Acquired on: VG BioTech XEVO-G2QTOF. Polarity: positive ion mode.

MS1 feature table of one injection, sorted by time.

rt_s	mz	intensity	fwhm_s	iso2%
317	469.255	1.0e3	3	-
317	567.232	1.1e3	2	-
317	682.242	6.9e2	1	-
318	287.237	9.6e2	4	-
318	435.246	6.1e2	1	-
318	567.223	1.5e3	4	-
318	794.344	1.2e3	1	30
318	469.263	7.6e2	1	-
318	1201.488	8.9e2	1	-
318	1121.497	5.8e2	1	-
318	503.264	1.3e3	3	-
318	443.286	9.1e2	1	-
318	566.213	6.8e2	3	-
318	1201.453	2.0e3	2	-
318	397.130	1.0e3	2	-
318	451.247	8.5e2	0	-
318	682.252	8.4e2	3	-
318	592.300	7.5e2	1	-
318	472.282	6.3e2	1	-
318	365.140	7.3e2	1	-
318	325.110	7.1e2	1	-
318	267.209	5.7e2	2	-
318	1171.482	7.7e2	0	-
318	533.269	9.2e2	4	-
318	989.517	5.4e2	0	-
319	1151.549	1.1e3	3	-
319	552.286	5.6e2	1	-
319	1151.525	1.2e3	1	-
319	1169.472	9.4e2	1	-
319	397.132	8.6e2	1	-
319	827.444	7.8e2	2	-
319	989.497	7.4e2	1	-
319	409.170	7.0e2	4	-
319	436.255	6.7e2	1	-
319	307.264	5.4e2	1	-
319	299.166	7.9e2	2	-
319	1151.450	6.0e2	1	-
319	1203.453	5.7e2	3	-
319	285.221	1.6e3	6	-
319	1071.486	7.4e2	3	-
319	441.305	6.2e2	2	-
319	151.075	1.2e3	3	-
319	1105.475	6.2e2	1	-
319	451.246	5.6e2	1	-
319	1173.495	5.8e2	3	-
319	1053.486	5.7e2	3	-
319	1005.509	1.5e3	1	-
319	1187.501	8.7e2	1	-
319	487.274	6.6e2	1	-
319	487.255	5.5e2	3	-
319	425.304	1.5e3	3	-
319	215.179	1.1e3	5	-
319	551.294	8.3e2	1	-
319	257.190	7.7e2	1	-
319	159.118	5.5e2	1	-
319	167.070	5.5e2	3	-
320	443.278	1.6e3	2	-
320	533.221	1.1e3	3	-
320	469.249	8.2e2	1	-
320	1155.493	7.3e2	1	-
320	173.132	5.6e2	2	-
320	285.185	1.4e3	3	-
320	267.175	1.2e3	3	-
320	233.190	8.2e2	5	-
320	989.517	7.4e2	1	-
320	407.301	7.2e2	1	-
320	267.212	7.0e2	3	-
320	284.176	7.6e2	1	-
320	301.180	1.7e3	2	-
320	569.242	1.5e3	4	-
320	585.233	1.2e3	2	-
320	888.375	8.9e2	3	-
320	175.148	7.8e2	7	-
320	548.325	5.7e2	2	-
320	311.201	1.1e3	3	-
320	407.261	6.0e2	3	-
320	139.075	1.6e3	3	-
320	141.093	7.3e2	1	-
320	569.227	6.4e2	1	-
320	265.159	1.1e3	3	-
320	147.117	6.8e2	5	-
320	487.265	1.3e3	3	-
320	457.296	7.5e2	2	-
321	187.097	1.4e3	3	-
321	443.282	1.3e3	1	-
321	1090.506	1.0e3	2	-
321	185.080	1.1e3	3	-
321	1090.531	7.6e2	1	-
321	577.269	6.6e2	2	-
321	687.331	6.0e2	1	-
321	311.197	6.1e2	2	-
321	439.284	1.7e3	3	-
321	453.255	9.2e2	1	-
321	439.291	1.4e3	1	-
321	231.050	7.5e2	5	-
321	551.240	1.3e3	1	-
321	201.164	1.1e3	4	-
321	219.174	9.4e2	3	-
321	421.274	9.4e2	3	-
321	719.323	1.3e3	3	-
